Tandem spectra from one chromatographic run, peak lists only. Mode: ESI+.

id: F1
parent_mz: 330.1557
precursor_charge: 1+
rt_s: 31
mz: [313.1417, 312.0680, 253.1853, 185.9930, 295.1421, 207.1107, 270.1012, 272.1385, 267.2027, 169.1085, 271.1752, 284.2608, 145.1581, 288.2349, 113.1298, 286.0354, 267.9753, 287.1406]
intensity: [1000, 262, 163, 152, 123, 90, 89, 85, 77, 68, 50, 47, 47, 39, 39, 36, 36, 35]

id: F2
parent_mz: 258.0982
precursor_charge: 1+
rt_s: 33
mz: [241.1160, 240.1212, 223.1133, 186.1228, 213.2467, 198.1346, 212.2714, 222.1760, 168.1805]
intensity: [1000, 252, 180, 63, 46, 44, 36, 25, 21]

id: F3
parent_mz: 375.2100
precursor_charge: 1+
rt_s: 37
mz: [357.2146, 315.1794, 358.2480, 331.2987, 339.1881, 319.0739, 315.9936, 317.1140, 277.0298, 332.9849, 287.2208, 340.2914, 301.1403, 255.1448, 303.0828, 330.1617, 298.2272, 205.2011]
intensity: [1000, 566, 498, 469, 262, 252, 233, 206, 203, 190, 182, 181, 162, 153, 132, 132, 111, 109]

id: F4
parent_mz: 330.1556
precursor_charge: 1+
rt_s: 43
mz: [313.1587, 312.2471, 186.2056, 253.1766, 270.0482, 295.0913, 207.2110, 271.1244, 256.2558, 169.1710, 242.0961, 254.1353, 302.3404, 272.1597, 285.2917, 187.1753, 245.0543, 284.2807]
intensity: [1000, 241, 238, 123, 107, 92, 88, 54, 53, 48, 46, 46, 41, 40, 38, 37, 34, 32]

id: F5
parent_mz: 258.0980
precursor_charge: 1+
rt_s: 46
mz: [241.1784, 240.1857, 212.0161, 223.1144, 198.1410, 217.1310, 184.1451, 169.1664, 230.2021, 213.0885, 199.9509, 215.0156, 121.1606, 112.9774, 168.0945, 178.0602, 194.0406, 174.2135]
intensity: [1000, 318, 120, 91, 78, 63, 56, 54, 50, 49, 39, 37, 32, 29, 24, 23, 21, 21]

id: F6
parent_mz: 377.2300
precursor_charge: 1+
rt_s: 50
mz: [359.1999, 317.0845, 360.1286, 319.2307, 331.2020, 335.2779, 341.1104, 333.1909, 342.1434, 293.2588, 289.2854, 349.2022, 261.0423, 153.1557, 318.2492, 221.1544, 265.2300, 149.1477]
intensity: [1000, 631, 378, 319, 248, 240, 239, 225, 196, 178, 160, 160, 134, 108, 100, 97, 88, 83]

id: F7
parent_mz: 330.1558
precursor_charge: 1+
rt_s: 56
mz: [313.1697, 312.2266, 270.2487, 186.1703, 253.1708, 295.0806, 207.1967, 271.0602, 272.2569, 267.2473, 311.2995, 267.9978, 169.1553, 255.1831, 256.0524, 302.1856, 137.1234, 258.1285]
intensity: [1000, 213, 136, 135, 119, 108, 103, 98, 76, 75, 67, 65, 62, 62, 55, 47, 44, 44]

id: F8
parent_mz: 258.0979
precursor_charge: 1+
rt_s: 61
mz: [241.1437, 240.2394, 223.0875, 213.1449, 199.2028, 215.9983, 181.1864, 222.1497, 164.0546, 183.1839, 170.1913, 198.1130]
intensity: [1000, 152, 132, 69, 60, 56, 36, 30, 23, 22, 21, 20]

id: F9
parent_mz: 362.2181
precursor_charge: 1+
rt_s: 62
mz: [345.1717, 344.0949, 327.1942, 97.1292, 232.2155, 285.2508, 101.1051, 318.1522, 123.1477, 141.1475, 169.1537, 255.1861, 109.0392, 113.1482, 299.1617, 276.9409, 316.1523, 303.3030]
intensity: [1000, 193, 180, 88, 75, 63, 54, 53, 51, 48, 46, 45, 44, 44, 39, 39, 36, 35]

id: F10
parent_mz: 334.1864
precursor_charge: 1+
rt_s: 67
mz: [317.1389, 97.0115, 171.0800, 101.1281, 316.0665, 113.0049, 114.9767, 111.0984, 299.1181, 98.9762, 167.1466, 157.0312, 169.0511, 108.9874, 149.0077, 271.1843, 274.1526, 131.0723]
intensity: [1000, 417, 401, 320, 318, 255, 250, 246, 211, 209, 205, 203, 191, 161, 161, 111, 106, 106]

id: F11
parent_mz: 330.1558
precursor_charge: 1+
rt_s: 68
mz: [330.1573, 313.0718, 312.1450, 207.0992, 253.0558, 186.1778, 169.2016, 295.2976, 267.1785, 311.1941, 268.2308, 256.1740, 287.2732, 285.2133, 270.0960, 182.2292, 256.7816, 225.0493]
intensity: [1000, 334, 116, 52, 50, 42, 41, 40, 38, 35, 32, 27, 23, 21, 19, 18, 15, 15]

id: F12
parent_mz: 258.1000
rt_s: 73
mz: [241.0877, 239.9575, 223.0770, 199.0076, 216.2513, 213.1116, 212.1846, 194.1490, 152.1029, 174.1425, 216.9812, 83.0557, 139.1389]
intensity: [1000, 124, 117, 62, 54, 45, 42, 41, 38, 38, 27, 27, 25]

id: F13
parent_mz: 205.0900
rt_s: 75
mz: [187.2235, 148.9948, 177.1105, 163.1175, 159.1122, 161.1440, 134.1494, 187.9931, 119.0401, 107.0538, 145.1690, 122.9002, 97.0817, 162.0055, 131.0060, 105.1028, 109.0213, 170.2126]
intensity: [1000, 838, 570, 287, 199, 154, 136, 101, 97, 61, 56, 51, 49, 39, 36, 34, 23, 22]

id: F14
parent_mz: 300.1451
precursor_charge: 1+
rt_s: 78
mz: [283.1259, 282.2637, 254.1578, 241.0738, 255.0591, 212.2016, 272.1917, 256.2185, 286.8084, 240.1119, 213.1084, 171.1999, 210.1890, 191.1881, 257.1519, 264.0137, 139.1418, 267.1181]
intensity: [1000, 477, 102, 94, 58, 52, 50, 49, 44, 43, 38, 37, 33, 32, 32, 31, 29, 25]

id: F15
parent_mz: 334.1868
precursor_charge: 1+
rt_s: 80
mz: [317.1338, 171.1615, 97.0256, 169.1165, 316.2838, 149.0960, 113.0865, 167.0942, 115.1243, 99.1266, 139.1254, 111.1050, 257.1692, 157.1430, 123.0812, 274.2076, 299.1562, 131.1278]
intensity: [1000, 566, 473, 375, 322, 297, 279, 278, 273, 164, 148, 147, 134, 132, 129, 122, 122, 117]

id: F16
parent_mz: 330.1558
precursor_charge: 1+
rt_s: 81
mz: [313.2052, 312.1215, 295.1757, 186.1137, 272.2585, 169.1231, 267.2039, 256.2412, 207.1682, 271.3329, 284.2100, 253.1482, 285.1668, 188.0747, 177.1314, 181.0390, 109.0672, 122.9706]
intensity: [1000, 207, 136, 119, 111, 110, 107, 99, 73, 71, 68, 68, 38, 33, 32, 31, 27, 27]

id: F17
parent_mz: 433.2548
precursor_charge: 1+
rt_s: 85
mz: [415.1138, 416.1516, 373.1581, 320.9955, 322.9057, 375.1642, 389.0568, 345.1937, 313.1184, 397.3129, 370.8370, 289.0996, 303.1281, 141.1661, 208.9463, 275.1383, 374.2147, 293.2531]
intensity: [1000, 811, 670, 568, 440, 327, 254, 208, 197, 196, 181, 165, 164, 161, 160, 155, 133, 132]

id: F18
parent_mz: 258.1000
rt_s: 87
mz: [241.2160, 240.1419, 223.1684, 198.1625, 185.9298, 216.9400, 213.1405, 109.1030, 199.8087, 212.0652, 199.0527, 224.1824, 239.0555, 168.1967, 171.1104, 215.2239, 167.1566]
intensity: [1000, 237, 77, 58, 52, 45, 43, 33, 30, 29, 28, 25, 22, 22, 21, 21, 20]

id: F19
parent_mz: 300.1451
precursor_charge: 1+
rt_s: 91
mz: [283.0808, 282.0700, 237.2060, 215.1223, 241.0168, 263.9830, 242.1347, 254.2637, 255.1893, 265.1783, 258.0075, 212.1401, 256.1046, 242.9604, 272.1147, 239.0640, 226.0313, 225.0822]
intensity: [1000, 469, 168, 79, 79, 73, 67, 64, 63, 62, 53, 49, 47, 47, 47, 46, 45, 39]

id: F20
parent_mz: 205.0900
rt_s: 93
mz: [187.1933, 149.0324, 177.1221, 147.1102, 159.1956, 161.1202, 145.0722, 109.0949, 110.9971, 164.9027, 169.1010, 163.8777, 105.0990, 119.1387, 121.1049, 135.1483, 171.8535, 85.0769]
intensity: [1000, 618, 580, 477, 386, 149, 116, 83, 82, 61, 60, 59, 41, 39, 37, 30, 25, 21]

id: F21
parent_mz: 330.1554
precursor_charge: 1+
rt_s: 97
mz: [313.1628, 312.3085, 295.1546, 169.0136, 271.1108, 269.9653, 186.0977, 253.1776, 245.0230, 272.1159, 311.1500, 256.2277, 207.1337, 183.1066, 258.2084, 267.2246, 292.9191, 265.9482]
intensity: [1000, 287, 180, 134, 128, 126, 124, 104, 95, 81, 75, 66, 56, 47, 43, 42, 32, 31]

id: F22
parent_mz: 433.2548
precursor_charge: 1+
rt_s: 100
mz: [415.2026, 416.1703, 320.9165, 375.1584, 373.1261, 127.1361, 322.9512, 345.2010, 313.3039, 275.1674, 388.9564, 289.1340, 397.1143, 390.9794, 371.2072, 307.2486, 123.1221, 181.0369]
intensity: [1000, 599, 342, 305, 254, 172, 171, 170, 158, 157, 141, 122, 117, 105, 97, 90, 89, 88]

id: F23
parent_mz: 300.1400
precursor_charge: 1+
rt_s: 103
mz: [283.1321, 282.1335, 239.2545, 237.1341, 281.2839, 241.2008, 258.1034, 265.1769, 242.1195, 264.2253, 123.1020, 193.0194, 212.1729, 163.1514, 243.0562]
intensity: [1000, 276, 57, 45, 44, 36, 35, 34, 31, 27, 26, 23, 22, 21, 20]

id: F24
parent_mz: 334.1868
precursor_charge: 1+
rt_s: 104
mz: [317.1992, 171.1320, 97.0647, 101.0670, 316.1882, 113.1268, 169.1332, 299.1014, 109.1241, 115.1568, 149.1612, 167.0001, 334.1820, 123.0661, 157.0563, 111.1378, 204.1305, 274.2558]
intensity: [1000, 612, 519, 518, 366, 326, 291, 267, 255, 253, 247, 166, 161, 155, 147, 136, 117, 115]

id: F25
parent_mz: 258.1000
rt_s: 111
mz: [241.1696, 240.0406, 213.1241, 223.1950, 216.1945, 217.8008, 216.9265, 214.0811, 230.1734, 128.1103, 199.1324, 186.0708]
intensity: [1000, 154, 94, 67, 53, 34, 33, 24, 23, 22, 21, 20]

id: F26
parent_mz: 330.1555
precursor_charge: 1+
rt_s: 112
mz: [330.1568, 313.1576, 312.2375, 186.0567, 253.1705, 207.1461, 295.1677, 289.0767, 284.3293, 285.1877, 267.1252, 271.1343, 270.2282, 256.2171, 286.1045, 245.0835, 169.2093, 272.0533]
intensity: [1000, 407, 154, 105, 69, 68, 42, 41, 39, 36, 35, 32, 30, 28, 27, 26, 25, 25]

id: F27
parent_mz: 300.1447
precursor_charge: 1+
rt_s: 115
mz: [283.1216, 282.1738, 241.1419, 240.0892, 228.9192, 242.1775, 168.1648, 237.0719, 254.1263, 195.1611, 225.8901, 212.1888, 269.9703, 218.1295, 259.0164, 223.1552, 203.1134, 101.0873]
intensity: [1000, 419, 124, 72, 69, 62, 61, 52, 48, 42, 34, 33, 32, 31, 31, 29, 25, 25]

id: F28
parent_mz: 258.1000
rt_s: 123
mz: [241.1195, 240.2155, 223.1190, 198.9457, 217.0737, 200.1602, 197.2129, 213.2537, 215.1492, 133.0164, 198.1184, 168.1360, 160.1891, 173.1160, 181.0957, 230.2844]
intensity: [1000, 159, 147, 70, 53, 44, 40, 39, 38, 38, 29, 27, 26, 24, 21, 21]

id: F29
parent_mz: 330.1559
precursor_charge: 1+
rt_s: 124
mz: [313.2247, 312.1813, 295.2646, 270.3087, 267.1844, 207.1980, 186.1971, 272.2534, 294.1745, 253.2405, 255.0822, 268.2674, 302.2617, 244.9758, 123.0385, 287.0907, 288.2166, 271.1346]
intensity: [1000, 228, 191, 146, 126, 115, 111, 62, 60, 58, 51, 50, 49, 48, 45, 44, 43, 41]

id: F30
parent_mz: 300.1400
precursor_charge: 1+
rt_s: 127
mz: [283.1187, 282.1519, 254.1322, 258.8252, 241.0015, 272.8704, 264.2558, 265.1412, 240.1507, 290.8913, 223.2059, 168.1377, 255.1234, 167.1137, 193.8663, 256.1810, 237.2349, 182.0591]
intensity: [1000, 360, 134, 91, 67, 59, 53, 49, 37, 34, 33, 32, 30, 29, 26, 26, 24, 23]

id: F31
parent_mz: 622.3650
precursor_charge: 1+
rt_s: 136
mz: [605.2751, 587.2659, 613.5768]
intensity: [1000, 118, 106]

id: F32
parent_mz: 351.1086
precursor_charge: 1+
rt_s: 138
mz: [210.1077, 333.1788, 332.3013, 308.2398, 211.0978, 218.2307, 331.3300, 293.2099, 305.2446, 267.0814, 303.3412, 334.1946, 315.1994, 219.1453, 291.1266, 319.1400, 172.1809, 318.2137]
intensity: [1000, 878, 754, 483, 477, 457, 395, 275, 222, 146, 145, 140, 134, 129, 111, 108, 103, 102]

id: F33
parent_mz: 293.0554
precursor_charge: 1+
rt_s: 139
mz: [215.0577, 260.9946, 275.0168, 197.0310, 242.9688, 250.2058]
intensity: [1000, 963, 648, 359, 142, 22]

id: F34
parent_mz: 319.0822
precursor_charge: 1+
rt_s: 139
mz: [301.1508, 221.2799, 300.3378, 302.1530, 177.2047, 243.2799, 133.0726, 273.1964, 272.2128, 199.0446, 259.0926, 287.2712, 283.1615, 276.2952, 296.2358, 299.2003, 163.1985, 310.0022]
intensity: [1000, 892, 549, 474, 342, 316, 300, 292, 253, 232, 207, 197, 181, 163, 160, 152, 145, 131]

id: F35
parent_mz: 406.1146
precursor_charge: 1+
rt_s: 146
mz: [114.0376, 292.9903, 345.1108, 374.0913, 373.1765, 394.6683, 388.1664]
intensity: [1000, 181, 70, 41, 35, 23, 22]

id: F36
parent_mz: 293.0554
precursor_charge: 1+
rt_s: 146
mz: [261.0153, 215.0357, 274.9864, 197.0358, 242.9699, 233.1698, 275.8568, 235.2301]
intensity: [1000, 905, 596, 353, 161, 26, 22, 21]

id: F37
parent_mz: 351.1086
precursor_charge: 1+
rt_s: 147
mz: [210.1180, 332.3359, 211.0712, 333.2574, 238.0508, 237.0794, 304.3096, 331.3517, 163.0946, 308.1249, 303.2949, 171.1909, 305.3097, 291.1230, 293.1299, 193.1151, 192.1425, 135.9698]
intensity: [1000, 532, 431, 381, 346, 337, 193, 180, 136, 129, 124, 117, 111, 100, 95, 92, 85, 72]

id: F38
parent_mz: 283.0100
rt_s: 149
mz: [177.0936, 133.0683, 89.1150, 265.1909, 195.1651, 239.2357, 223.1292, 221.2492, 225.0307, 251.2130, 207.2240, 266.2316, 208.1411, 237.2679, 209.1954, 151.1822]
intensity: [1000, 893, 491, 251, 211, 159, 114, 106, 47, 33, 33, 30, 30, 29, 23, 21]

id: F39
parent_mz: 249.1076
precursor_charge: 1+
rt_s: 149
mz: [136.0484, 249.1068, 189.0750]
intensity: [1000, 114, 23]

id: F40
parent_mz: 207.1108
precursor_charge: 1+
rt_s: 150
mz: [189.2425, 161.1785, 143.0800, 121.1298, 135.1573, 133.0633, 179.1060, 147.1218, 162.9322, 174.9939, 151.1704, 190.1338, 120.1345, 129.0746, 131.1349, 146.0334, 105.1102]
intensity: [1000, 625, 501, 379, 367, 335, 323, 319, 264, 165, 161, 161, 123, 85, 51, 49, 42]

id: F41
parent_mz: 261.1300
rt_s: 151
mz: [261.1315, 228.9541, 183.0073, 225.0607, 243.1545, 197.0324, 165.0842, 215.1354, 201.1892, 186.1371, 141.0321]
intensity: [1000, 916, 672, 320, 99, 68, 43, 26, 23, 23, 20]

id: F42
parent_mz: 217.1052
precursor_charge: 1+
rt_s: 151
mz: [173.1548, 155.1628, 199.2186, 175.1598, 127.1112, 200.1508, 153.0575, 113.1103, 185.0390, 214.2366, 148.9576, 158.0275, 130.0351, 121.1423, 189.2309, 181.0982, 154.1701, 192.0981]
intensity: [1000, 784, 394, 303, 298, 222, 216, 199, 186, 184, 170, 155, 153, 129, 126, 109, 107, 100]

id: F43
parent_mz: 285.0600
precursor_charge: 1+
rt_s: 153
mz: [225.0365, 104.9924, 225.0846, 210.1213]
intensity: [1000, 824, 39, 20]

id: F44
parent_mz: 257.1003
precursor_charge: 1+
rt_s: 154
mz: [159.0897, 239.1511, 155.0197, 225.0627, 197.1043, 175.1057, 111.0705, 240.1363, 221.1786, 182.1137, 139.0260, 211.0894, 193.0058, 169.1344, 229.2254, 126.9471, 199.0595, 140.1128]
intensity: [1000, 501, 491, 286, 278, 225, 180, 138, 96, 77, 68, 66, 59, 57, 51, 50, 46, 45]

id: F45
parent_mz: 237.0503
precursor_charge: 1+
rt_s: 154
mz: [205.0360, 219.1283, 173.0284, 119.0786, 163.1874, 104.1137, 209.1766, 179.0754, 191.1614, 177.0669, 162.0417, 195.1708, 220.0984, 149.0510, 131.1604, 201.2109, 193.1189, 174.9977]
intensity: [1000, 913, 239, 180, 175, 164, 151, 150, 139, 132, 115, 95, 89, 87, 70, 64, 52, 52]

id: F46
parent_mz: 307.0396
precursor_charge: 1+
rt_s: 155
mz: [225.0491, 167.1113, 289.1832]
intensity: [1000, 36, 36]

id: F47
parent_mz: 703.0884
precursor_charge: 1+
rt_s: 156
mz: [382.9389, 350.9287, 620.8826, 538.9422]
intensity: [1000, 674, 120, 71]

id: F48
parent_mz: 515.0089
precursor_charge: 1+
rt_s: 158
mz: [186.9959, 268.9993, 104.9924]
intensity: [1000, 479, 330]

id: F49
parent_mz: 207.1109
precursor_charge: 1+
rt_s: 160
mz: [189.0567, 121.1541, 164.1391, 131.1209, 123.1092, 165.1724, 179.2011, 133.1354, 171.1881, 198.1595, 190.1310, 151.1655, 163.1653, 166.1703, 175.1364, 148.9922, 125.1491, 98.9994]
intensity: [1000, 554, 503, 418, 287, 267, 247, 224, 185, 152, 117, 90, 83, 82, 67, 67, 62, 61]

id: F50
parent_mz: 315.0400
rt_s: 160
mz: [282.9630, 297.0949, 233.0499, 170.1337, 255.1060, 156.0787, 104.9650, 219.0836, 269.1165, 298.2667, 169.1440, 139.1653, 213.2026, 287.0880, 284.1198, 239.1682, 138.0578, 155.1011]
intensity: [1000, 296, 266, 254, 148, 125, 89, 86, 83, 75, 74, 73, 63, 60, 59, 56, 53, 43]

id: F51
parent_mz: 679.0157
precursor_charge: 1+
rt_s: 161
mz: [268.9990, 186.9957, 104.9922]
intensity: [1000, 483, 111]

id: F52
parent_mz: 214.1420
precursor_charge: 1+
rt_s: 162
mz: [196.1531, 150.1859, 171.1156, 153.1703, 197.1431, 169.1625, 168.1329, 182.0854, 183.0821, 170.1717, 195.2331, 83.1034, 205.1739, 194.1589, 124.0759, 129.0029, 101.1190, 140.0302]
intensity: [1000, 773, 723, 343, 307, 276, 257, 223, 214, 211, 200, 151, 144, 131, 108, 76, 65, 52]

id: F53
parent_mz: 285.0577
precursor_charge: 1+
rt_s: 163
mz: [225.0364, 104.9923, 174.1491, 203.1743]
intensity: [1000, 890, 89, 72]

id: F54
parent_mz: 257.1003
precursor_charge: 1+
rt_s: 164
mz: [159.0597, 239.0202, 155.0900, 193.0906, 175.0523, 225.1614, 111.0942, 197.1252, 131.1349, 182.0324, 221.0969, 199.2257, 183.0785, 211.0613, 215.2586, 213.0930, 125.1108, 196.1190]
intensity: [1000, 205, 180, 91, 82, 73, 68, 66, 48, 46, 45, 39, 36, 35, 30, 30, 27, 26]

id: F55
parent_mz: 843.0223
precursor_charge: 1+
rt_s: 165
mz: [678.9796, 760.9515, 514.9777, 597.0193, 677.4344]
intensity: [1000, 408, 175, 52, 26]

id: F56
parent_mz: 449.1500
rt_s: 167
mz: [393.0870, 337.0244, 449.1481, 260.9926]
intensity: [1000, 347, 118, 44]

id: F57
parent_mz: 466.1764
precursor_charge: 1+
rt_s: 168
mz: [393.0867, 466.1805, 337.0241, 128.9537, 449.1504, 437.1933, 292.2036, 457.0783, 133.0845, 406.2280]
intensity: [1000, 263, 221, 125, 83, 35, 25, 25, 23, 21]

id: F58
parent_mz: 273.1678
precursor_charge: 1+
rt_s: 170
mz: [133.0782, 255.2342, 227.2713, 209.1864, 245.1035, 191.2151, 140.0857, 256.1718, 213.1248, 123.1290, 237.1221, 199.1440, 86.0235, 114.1212, 173.1944, 203.1319, 215.2096, 241.1105]
intensity: [1000, 780, 311, 202, 103, 101, 84, 80, 80, 77, 68, 56, 55, 54, 47, 43, 39, 38]

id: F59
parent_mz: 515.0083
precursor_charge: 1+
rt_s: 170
mz: [186.9958, 268.9992, 104.9922, 128.9538, 468.2222, 312.1051, 383.2053, 181.0836, 195.0985, 123.0428, 137.0580, 344.1327, 351.2484, 325.1660, 268.8943, 421.2286, 133.0854, 223.0948]
intensity: [1000, 402, 251, 167, 123, 77, 74, 69, 55, 51, 44, 41, 39, 38, 36, 35, 33, 33]

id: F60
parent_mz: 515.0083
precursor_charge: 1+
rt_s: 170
mz: [432.9948, 497.3555, 468.3071, 351.1339, 498.3416, 385.2220, 383.2499, 455.2756, 483.2471, 506.5016, 325.2751, 427.3423, 311.1362, 327.2437, 441.3093, 459.1112, 197.1553, 312.2308]
intensity: [1000, 347, 150, 140, 134, 131, 113, 112, 93, 88, 77, 75, 70, 64, 60, 58, 56, 54]

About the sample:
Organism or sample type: Homo sapiens
Mass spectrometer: LTQ Velos ETD
Study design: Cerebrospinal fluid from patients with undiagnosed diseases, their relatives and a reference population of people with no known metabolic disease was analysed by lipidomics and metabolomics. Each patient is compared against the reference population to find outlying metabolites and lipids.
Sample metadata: material: cerebrospinal fluid; clinical group: reference population, no known metabolic disease; method: LC-MS/MS lipidomics, positive mode
Dataset: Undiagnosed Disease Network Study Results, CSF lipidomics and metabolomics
